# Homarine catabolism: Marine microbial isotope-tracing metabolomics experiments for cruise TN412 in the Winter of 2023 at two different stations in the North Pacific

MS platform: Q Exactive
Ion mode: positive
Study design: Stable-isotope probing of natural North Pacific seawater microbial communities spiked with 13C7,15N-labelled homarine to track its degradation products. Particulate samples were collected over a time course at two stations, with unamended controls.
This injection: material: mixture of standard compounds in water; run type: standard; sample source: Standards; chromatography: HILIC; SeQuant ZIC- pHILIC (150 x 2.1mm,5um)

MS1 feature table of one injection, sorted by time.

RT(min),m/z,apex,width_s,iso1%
12.59,292.063,3.7e4,8,-
12.61,102.055,1.4e5,15,-
12.61,135.048,7.2e4,21,-
12.61,251.985,5.4e4,8,-
12.61,233.038,4.3e4,7,-
12.61,165.051,4.2e4,38,-
12.61,324.077,3.9e4,36,-
12.61,392.288,3.8e4,67,-
12.61,229.067,3.3e4,7,-
12.61,260.113,2.9e4,9,-
12.61,97.089,2.8e4,24,-
12.62,141.005,7.9e4,54,-
12.62,377.044,6.5e4,23,29
12.62,314.002,5.4e4,50,-
12.64,210.123,7.0e4,20,-
12.64,77.039,5.9e4,12,-
12.64,195.088,4.2e4,20,-
12.64,234.185,3.2e4,36,-
12.64,98.978,2.8e4,26,-
12.64,354.099,2.7e4,12,-
12.65,122.073,2.5e5,7,-
12.67,95.050,1.1e5,14,-
12.67,196.961,2.7e4,34,-
12.68,73.077,1.6e5,6,-
12.68,94.546,1.3e5,22,-
12.68,115.087,8.7e4,10,-
12.68,114.055,8.2e4,12,-
12.68,142.002,7.1e4,94,-
12.68,215.089,4.6e4,11,-
12.68,88.051,4.1e4,23,-
12.68,141.066,3.7e4,11,-
12.68,114.559,3.5e4,22,-
12.68,155.107,3.2e4,9,-
12.68,130.098,2.9e4,6,-
12.68,160.097,2.8e4,17,-
12.68,101.028,2.8e4,4,-
12.68,93.045,2.7e4,11,-
12.70,70.066,1.4e5,14,-
12.70,198.085,5.9e4,10,-
12.70,133.097,3.4e4,10,-
